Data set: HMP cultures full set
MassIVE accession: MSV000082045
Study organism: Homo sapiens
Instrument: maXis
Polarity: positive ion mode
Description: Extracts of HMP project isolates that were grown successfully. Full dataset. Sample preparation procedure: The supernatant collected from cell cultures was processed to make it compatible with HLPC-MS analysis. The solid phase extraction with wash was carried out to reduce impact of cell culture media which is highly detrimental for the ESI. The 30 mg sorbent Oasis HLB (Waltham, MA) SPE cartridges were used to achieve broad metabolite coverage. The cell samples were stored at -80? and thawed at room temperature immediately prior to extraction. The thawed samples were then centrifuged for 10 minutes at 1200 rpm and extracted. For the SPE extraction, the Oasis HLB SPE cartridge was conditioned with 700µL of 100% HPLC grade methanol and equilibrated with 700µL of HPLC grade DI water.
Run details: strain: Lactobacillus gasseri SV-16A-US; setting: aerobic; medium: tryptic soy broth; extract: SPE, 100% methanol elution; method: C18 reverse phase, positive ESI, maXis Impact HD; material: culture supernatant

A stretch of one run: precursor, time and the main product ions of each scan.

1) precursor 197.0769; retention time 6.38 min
mz=100.047 int=3
mz=112.076 int=11
mz=119.919 int=3
mz=131.918 int=9
mz=141.100 int=4
mz=147.970 int=7
mz=153.016 int=7
mz=155.929 int=9
mz=171.045 int=6
mz=174.858 int=4
mz=197.075 int=100

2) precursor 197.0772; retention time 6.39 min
mz=99.057 int=5
mz=100.869 int=5
mz=103.028 int=9
mz=111.009 int=7
mz=113.039 int=6
mz=124.079 int=5
mz=140.909 int=4
mz=169.085 int=4
mz=172.932 int=7
mz=182.999 int=4
mz=189.917 int=12
mz=193.956 int=5
mz=197.077 int=100

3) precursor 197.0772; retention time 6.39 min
mz=86.064 int=8
mz=98.030 int=7
mz=98.040 int=8
mz=115.903 int=5
mz=124.072 int=5
mz=125.032 int=7
mz=154.031 int=8
mz=155.031 int=5
mz=163.038 int=7
mz=169.069 int=5
mz=169.087 int=16
mz=170.090 int=14
mz=174.956 int=5
mz=186.965 int=3
mz=190.914 int=5
mz=197.077 int=100

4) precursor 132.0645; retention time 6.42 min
mz=86.067 int=100
mz=87.072 int=26
mz=88.007 int=8
mz=97.972 int=9
mz=103.030 int=8
mz=110.979 int=12
mz=116.033 int=14
mz=116.933 int=12
mz=117.921 int=8
mz=119.987 int=11
mz=120.994 int=14
mz=132.066 int=42

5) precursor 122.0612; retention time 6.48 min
mz=79.025 int=18
mz=81.007 int=4
mz=103.030 int=7
mz=105.038 int=100
mz=122.063 int=27

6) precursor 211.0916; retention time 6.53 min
mz=80.918 int=6
mz=86.069 int=25
mz=98.031 int=2
mz=154.023 int=5
mz=167.074 int=5
mz=183.099 int=5
mz=194.071 int=4
mz=211.090 int=100

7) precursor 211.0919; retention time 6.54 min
mz=81.038 int=4
mz=86.066 int=11
mz=114.027 int=6
mz=166.074 int=4
mz=168.101 int=2
mz=183.104 int=5
mz=211.092 int=100

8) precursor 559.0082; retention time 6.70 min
mz=82.907 int=3
mz=137.109 int=4
mz=138.871 int=5
mz=162.870 int=2
mz=170.991 int=4
mz=190.951 int=4
mz=199.096 int=5
mz=206.987 int=5
mz=209.956 int=3
mz=222.994 int=3
mz=224.986 int=8
mz=227.973 int=3
mz=245.071 int=3
mz=260.928 int=3
mz=282.986 int=2
mz=286.944 int=7
mz=287.939 int=3
mz=297.018 int=3
mz=299.990 int=3
mz=300.986 int=4
mz=321.168 int=3
mz=336.742 int=4
mz=354.979 int=5
mz=357.001 int=3
mz=357.994 int=5
mz=360.089 int=3
mz=373.016 int=3
mz=559.007 int=100

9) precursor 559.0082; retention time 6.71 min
mz=91.029 int=1
mz=184.849 int=1
mz=199.975 int=1
mz=217.064 int=1
mz=223.014 int=5
mz=224.013 int=4
mz=224.973 int=2
mz=225.021 int=2
mz=226.010 int=1
mz=245.061 int=1
mz=248.945 int=1
mz=250.907 int=1
mz=254.823 int=1
mz=283.133 int=1
mz=284.950 int=1
mz=285.951 int=1
mz=286.939 int=1
mz=296.998 int=1
mz=300.001 int=1
mz=300.990 int=3
mz=301.143 int=2
mz=336.048 int=1
mz=354.985 int=2
mz=356.992 int=3
mz=358.995 int=1
mz=373.016 int=3
mz=551.291 int=1
mz=559.006 int=100

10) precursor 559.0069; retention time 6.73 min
mz=191.981 int=12
mz=199.088 int=5
mz=207.916 int=4
mz=225.017 int=8
mz=226.978 int=6
mz=263.081 int=7
mz=286.948 int=6
mz=301.146 int=12
mz=301.996 int=10
mz=341.781 int=7
mz=356.939 int=4
mz=356.992 int=10
mz=360.105 int=8
mz=365.951 int=5
mz=373.010 int=17
mz=379.882 int=5
mz=424.023 int=6
mz=440.698 int=5
mz=450.083 int=7
mz=478.938 int=5
mz=545.216 int=9
mz=559.004 int=100

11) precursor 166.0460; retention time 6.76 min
mz=93.043 int=2
mz=103.026 int=5
mz=107.017 int=2
mz=120.048 int=100
mz=121.052 int=11
mz=149.026 int=2
mz=166.047 int=20

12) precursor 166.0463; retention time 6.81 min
mz=93.043 int=2
mz=103.023 int=13
mz=105.040 int=2
mz=106.044 int=2
mz=109.071 int=3
mz=118.032 int=3
mz=120.048 int=100
mz=121.035 int=3
mz=121.052 int=19
mz=149.017 int=2
mz=166.048 int=17

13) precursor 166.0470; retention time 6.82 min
mz=103.026 int=8
mz=103.042 int=3
mz=120.050 int=100
mz=121.052 int=10
mz=131.010 int=7
mz=149.015 int=2

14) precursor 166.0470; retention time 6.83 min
mz=103.024 int=3
mz=120.050 int=100
mz=120.118 int=3
mz=121.054 int=11
mz=131.016 int=4
mz=149.022 int=5
mz=166.048 int=22

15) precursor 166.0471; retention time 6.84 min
mz=84.936 int=5
mz=95.007 int=3
mz=103.026 int=6
mz=107.022 int=2
mz=120.049 int=100
mz=121.052 int=11
mz=124.056 int=3
mz=166.046 int=23

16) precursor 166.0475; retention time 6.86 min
mz=83.034 int=3
mz=103.025 int=10
mz=104.034 int=3
mz=107.025 int=2
mz=120.049 int=100
mz=121.029 int=3
mz=121.050 int=3
mz=131.017 int=3
mz=139.932 int=2
mz=166.049 int=23

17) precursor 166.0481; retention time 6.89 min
mz=84.933 int=2
mz=103.025 int=3
mz=107.023 int=3
mz=115.932 int=3
mz=120.049 int=100
mz=121.008 int=3
mz=121.054 int=12
mz=124.054 int=3
mz=143.963 int=2
mz=149.021 int=3
mz=160.920 int=3
mz=166.048 int=25

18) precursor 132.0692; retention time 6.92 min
mz=86.071 int=100
mz=88.016 int=5
mz=90.029 int=12
mz=96.981 int=7
mz=97.980 int=6
mz=105.988 int=6
mz=111.991 int=7
mz=115.058 int=6
mz=115.934 int=8
mz=116.043 int=5
mz=116.941 int=4
mz=117.925 int=4
mz=132.068 int=39

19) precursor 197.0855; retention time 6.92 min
mz=112.055 int=5
mz=143.980 int=14
mz=153.064 int=11
mz=154.040 int=9
mz=169.098 int=15
mz=181.056 int=7
mz=197.085 int=100

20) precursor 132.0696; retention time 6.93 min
mz=74.911 int=4
mz=86.071 int=100
mz=101.918 int=9
mz=108.990 int=9
mz=116.041 int=6
mz=132.069 int=12

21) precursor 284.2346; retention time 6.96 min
mz=85.043 int=4
mz=88.048 int=12
mz=95.063 int=4
mz=97.077 int=4
mz=105.041 int=4
mz=107.051 int=2
mz=116.041 int=8
mz=126.095 int=4
mz=138.053 int=6
mz=152.025 int=3
mz=171.055 int=3
mz=203.972 int=3
mz=228.181 int=3
mz=235.827 int=4
mz=239.827 int=5
mz=261.838 int=3
mz=263.831 int=4
mz=282.213 int=4
mz=284.235 int=100

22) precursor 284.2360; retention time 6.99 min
mz=84.056 int=9
mz=97.073 int=8
mz=116.939 int=5
mz=153.094 int=11
mz=161.073 int=11
mz=163.870 int=7
mz=168.990 int=8
mz=171.071 int=8
mz=172.027 int=6
mz=174.860 int=5
mz=212.834 int=7
mz=229.186 int=4
mz=230.813 int=5
mz=243.835 int=7
mz=251.859 int=8
mz=258.974 int=6
mz=266.060 int=5
mz=279.850 int=8
mz=282.226 int=13
mz=284.238 int=100

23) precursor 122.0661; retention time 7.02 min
mz=79.031 int=5
mz=88.977 int=5
mz=103.026 int=5
mz=105.042 int=100
mz=106.030 int=4
mz=106.047 int=17
mz=122.065 int=20

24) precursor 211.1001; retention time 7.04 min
mz=86.071 int=12
mz=127.051 int=5
mz=138.096 int=12
mz=152.090 int=9
mz=153.032 int=6
mz=155.121 int=7
mz=167.119 int=7
mz=171.105 int=6
mz=183.109 int=9
mz=186.023 int=7
mz=193.079 int=7
mz=211.100 int=100

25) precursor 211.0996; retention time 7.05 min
mz=86.073 int=29
mz=98.032 int=15
mz=109.039 int=10
mz=114.059 int=15
mz=155.124 int=12
mz=169.057 int=7
mz=175.080 int=13
mz=183.102 int=8
mz=184.101 int=9
mz=211.099 int=100

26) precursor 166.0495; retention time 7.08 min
mz=120.050 int=100
mz=121.054 int=9
mz=131.017 int=2
mz=149.025 int=12
mz=166.051 int=24

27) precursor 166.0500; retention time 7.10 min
mz=103.028 int=3
mz=120.052 int=100
mz=121.055 int=4
mz=131.018 int=9
mz=138.030 int=3
mz=149.028 int=11
mz=166.052 int=19

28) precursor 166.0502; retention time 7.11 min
mz=79.033 int=4
mz=107.026 int=5
mz=119.047 int=4
mz=120.052 int=100
mz=121.056 int=14
mz=149.030 int=3
mz=166.050 int=21

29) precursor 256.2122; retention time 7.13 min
mz=83.065 int=7
mz=84.053 int=7
mz=86.067 int=10
mz=92.923 int=8
mz=94.986 int=7
mz=97.076 int=7
mz=101.081 int=8
mz=109.079 int=9
mz=111.093 int=16
mz=116.948 int=10
mz=120.958 int=7
mz=136.045 int=8
mz=148.970 int=8
mz=153.947 int=8
mz=168.057 int=5
mz=195.066 int=9
mz=195.093 int=9
mz=196.075 int=9
mz=215.852 int=8
mz=231.860 int=9
mz=234.855 int=6
mz=239.174 int=8
mz=251.849 int=9
mz=252.866 int=8
mz=253.858 int=8
mz=256.211 int=100

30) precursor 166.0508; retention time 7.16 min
mz=79.031 int=3
mz=93.042 int=2
mz=103.030 int=5
mz=107.020 int=10
mz=120.053 int=100
mz=121.049 int=2
mz=121.062 int=3
mz=131.018 int=4
mz=143.959 int=2
mz=149.024 int=3
mz=149.064 int=2
mz=166.051 int=27

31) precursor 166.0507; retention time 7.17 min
mz=81.047 int=6
mz=103.028 int=4
mz=104.031 int=4
mz=107.022 int=3
mz=116.948 int=5
mz=120.052 int=100
mz=121.028 int=4
mz=121.056 int=17
mz=122.037 int=2
mz=131.014 int=5
mz=137.073 int=7
mz=148.055 int=3
mz=149.029 int=11
mz=150.028 int=4
mz=166.053 int=31

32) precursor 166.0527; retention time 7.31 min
mz=93.047 int=3
mz=103.029 int=7
mz=107.027 int=6
mz=120.053 int=100
mz=121.056 int=12
mz=149.028 int=4
mz=166.049 int=13

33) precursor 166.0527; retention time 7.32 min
mz=93.044 int=2
mz=103.029 int=2
mz=107.021 int=3
mz=120.054 int=100
mz=121.057 int=4
mz=131.018 int=11
mz=149.028 int=9
mz=166.053 int=28

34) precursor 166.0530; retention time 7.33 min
mz=103.028 int=10
mz=120.053 int=100
mz=121.056 int=11
mz=131.019 int=7
mz=144.048 int=2
mz=148.991 int=2
mz=149.033 int=4
mz=166.054 int=20

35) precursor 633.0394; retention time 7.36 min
mz=164.893 int=3
mz=169.019 int=2
mz=206.998 int=2
mz=207.993 int=3
mz=208.977 int=3
mz=209.991 int=2
mz=225.003 int=2
mz=225.020 int=2
mz=226.995 int=5
mz=229.112 int=2
mz=240.057 int=2
mz=266.952 int=2
mz=268.947 int=2
mz=271.934 int=2
mz=278.287 int=2
mz=299.032 int=2
mz=300.006 int=3
mz=301.003 int=2
mz=304.755 int=2
mz=355.000 int=3
mz=359.961 int=2
mz=371.046 int=3
mz=372.041 int=2
mz=374.035 int=5
mz=387.129 int=2
mz=432.038 int=3
mz=447.023 int=2
mz=633.039 int=100

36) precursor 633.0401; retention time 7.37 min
mz=82.922 int=1
mz=91.034 int=1
mz=97.073 int=1
mz=186.946 int=1
mz=223.020 int=2
mz=225.002 int=3
mz=268.946 int=2
mz=281.976 int=1
mz=282.989 int=2
mz=285.758 int=1
mz=285.959 int=1
mz=286.956 int=1
mz=299.013 int=2
mz=301.002 int=2
mz=304.964 int=1
mz=355.006 int=1
mz=356.002 int=2
mz=357.004 int=3
mz=358.003 int=1
mz=358.970 int=2
mz=371.037 int=2
mz=372.038 int=5
mz=373.033 int=4
mz=374.020 int=2
mz=447.037 int=2
mz=464.194 int=1
mz=629.986 int=1
mz=633.039 int=100

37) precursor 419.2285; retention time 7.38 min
mz=83.064 int=11
mz=84.058 int=100
mz=85.079 int=13
mz=95.065 int=15
mz=97.073 int=25
mz=112.097 int=12
mz=125.106 int=12
mz=129.054 int=12
mz=129.068 int=15
mz=151.125 int=12
mz=154.980 int=13
mz=187.091 int=13
mz=190.864 int=12
mz=207.056 int=13
mz=229.059 int=14
mz=239.195 int=20
mz=255.866 int=11
mz=271.170 int=20
mz=272.115 int=11
mz=272.181 int=11
mz=283.060 int=15
mz=284.048 int=22
mz=299.202 int=17
mz=300.209 int=14
mz=301.063 int=65
mz=314.027 int=12
mz=346.712 int=11
mz=357.081 int=11

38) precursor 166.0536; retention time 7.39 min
mz=103.039 int=3
mz=120.055 int=100
mz=121.058 int=7
mz=131.021 int=11
mz=148.050 int=2
mz=149.017 int=3
mz=149.031 int=3
mz=166.055 int=27

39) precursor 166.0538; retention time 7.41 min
mz=93.046 int=2
mz=103.028 int=8
mz=120.028 int=3
mz=120.053 int=100
mz=121.059 int=5
mz=124.058 int=6
mz=131.022 int=11
mz=139.074 int=2
mz=166.051 int=17

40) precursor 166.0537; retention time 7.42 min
mz=79.026 int=3
mz=91.030 int=3
mz=103.028 int=12
mz=119.962 int=3
mz=120.033 int=2
mz=120.054 int=100
mz=120.134 int=4
mz=121.056 int=9
mz=121.944 int=3
mz=131.016 int=3
mz=149.028 int=5
mz=166.055 int=10

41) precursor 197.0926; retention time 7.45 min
mz=100.047 int=10
mz=109.052 int=12
mz=154.042 int=18
mz=169.109 int=11
mz=170.104 int=5
mz=178.090 int=11
mz=197.095 int=100

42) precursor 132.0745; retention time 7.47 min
mz=86.075 int=100
mz=96.986 int=7
mz=99.985 int=11
mz=103.031 int=5
mz=109.993 int=9
mz=110.992 int=6
mz=116.944 int=7
mz=118.994 int=11
mz=120.003 int=6
mz=132.072 int=64

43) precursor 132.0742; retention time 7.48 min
mz=85.961 int=5
mz=86.075 int=100
mz=87.087 int=10
mz=96.991 int=9
mz=115.937 int=5
mz=116.945 int=8
mz=132.074 int=37

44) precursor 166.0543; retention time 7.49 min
mz=79.028 int=3
mz=103.031 int=13
mz=115.936 int=3
mz=120.055 int=100
mz=121.057 int=17
mz=124.062 int=3
mz=131.020 int=4
mz=148.044 int=4
mz=149.032 int=3
mz=150.052 int=3
mz=166.055 int=25

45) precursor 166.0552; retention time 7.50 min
mz=103.030 int=14
mz=104.034 int=5
mz=110.049 int=4
mz=120.055 int=100
mz=121.052 int=5
mz=124.065 int=5
mz=149.023 int=8

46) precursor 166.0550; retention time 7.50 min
mz=103.035 int=5
mz=107.026 int=3
mz=120.055 int=100
mz=121.061 int=9
mz=122.054 int=3
mz=139.092 int=4
mz=149.033 int=17
mz=166.054 int=44

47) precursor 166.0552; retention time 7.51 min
mz=93.046 int=5
mz=103.027 int=4
mz=107.024 int=7
mz=120.056 int=100
mz=121.057 int=14
mz=142.943 int=4
mz=166.056 int=15

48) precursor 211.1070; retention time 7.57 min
mz=86.077 int=19
mz=98.038 int=9
mz=135.086 int=4
mz=138.099 int=6
mz=154.047 int=9
mz=183.120 int=5
mz=184.115 int=16
mz=211.108 int=100

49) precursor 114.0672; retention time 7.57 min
mz=74.916 int=10
mz=89.974 int=5
mz=107.988 int=34
mz=114.067 int=100

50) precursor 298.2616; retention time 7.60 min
mz=126.028 int=9
mz=183.045 int=9
mz=212.166 int=8
mz=247.930 int=7
mz=251.854 int=7
mz=257.205 int=6
mz=296.205 int=5
mz=298.265 int=100

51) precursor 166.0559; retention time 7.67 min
mz=79.034 int=3
mz=84.025 int=2
mz=103.030 int=14
mz=120.056 int=100
mz=121.057 int=4
mz=121.962 int=2
mz=131.021 int=4
mz=149.037 int=3
mz=150.034 int=2
mz=166.058 int=21
